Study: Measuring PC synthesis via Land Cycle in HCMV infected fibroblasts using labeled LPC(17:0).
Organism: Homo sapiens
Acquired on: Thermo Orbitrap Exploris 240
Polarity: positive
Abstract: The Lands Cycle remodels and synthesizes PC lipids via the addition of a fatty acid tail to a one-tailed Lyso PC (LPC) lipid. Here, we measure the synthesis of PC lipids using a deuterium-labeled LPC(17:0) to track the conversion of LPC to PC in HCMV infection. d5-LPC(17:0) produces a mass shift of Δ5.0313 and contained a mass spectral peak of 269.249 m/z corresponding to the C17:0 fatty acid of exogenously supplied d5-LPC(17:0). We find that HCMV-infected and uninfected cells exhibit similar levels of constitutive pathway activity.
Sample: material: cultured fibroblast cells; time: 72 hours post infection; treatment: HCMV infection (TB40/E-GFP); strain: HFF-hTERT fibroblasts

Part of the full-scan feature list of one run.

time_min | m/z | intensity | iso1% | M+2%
13.93 | 1014.9413 | 2.1e5 | 69 | 30
13.93 | 1429.2402 | 9.3e4 | - | -
13.94 | 760.5845 | 1.7e5 | - | -
13.94 | 786.5996 | 8.0e4 | - | -
13.94 | 762.2163 | 5.6e4 | - | -
13.95 | 684.3219 | 4.4e4 | - | -
13.97 | 976.9254 | 7.8e4 | 83 | -
13.98 | 924.8727 | 6.9e4 | 82 | -
13.98 | 1061.0194 | 4.5e4 | - | -
13.98 | 543.4296 | 4.5e4 | - | -
13.98 | 929.8286 | 4.2e4 | - | -
14.01 | 1239.8440 | 7.5e4 | 173 | -
14.02 | 950.8888 | 1.6e5 | 74 | 27
14.02 | 1034.9825 | 9.6e4 | 69 | -
14.02 | 1002.9412 | 6.7e4 | 70 | -
14.02 | 830.7740 | 4.7e4 | 67 | -
14.03 | 1431.2524 | 8.0e4 | 93 | -
14.03 | 277.1797 | 6.3e4 | - | -
14.03 | 955.8484 | 4.9e4 | - | -
14.05 | 769.6732 | 4.6e4 | - | -
14.05 | 1087.0361 | 4.4e4 | 77 | -
14.08 | 796.7898 | 1.1e5 | 65 | -
14.08 | 775.6721 | 1.1e5 | 80 | -
14.08 | 976.9043 | 6.6e4 | 70 | -
14.08 | 681.4831 | 4.3e4 | - | -
14.08 | 457.1990 | 4.1e4 | - | -
14.09 | 1522.4238 | 1.1e5 | - | -
14.10 | 822.8051 | 4.1e5 | 60 | 29
14.10 | 1523.4277 | 1.7e5 | 46 | -
14.10 | 836.8204 | 1.6e5 | 60 | -
14.10 | 1543.4841 | 1.4e5 | 95 | -
14.10 | 862.8362 | 1.1e5 | 84 | -
14.10 | 856.7888 | 1.0e5 | 61 | -
14.10 | 853.7008 | 9.8e4 | 62 | -
14.10 | 1175.9901 | 9.1e4 | 60 | -
14.10 | 763.7303 | 8.9e4 | - | -
14.10 | 970.8818 | 7.2e4 | 47 | -
14.10 | 940.8833 | 6.5e4 | - | -
14.12 | 964.9256 | 3.8e5 | 71 | 21
14.12 | 801.6875 | 3.4e5 | 67 | 15
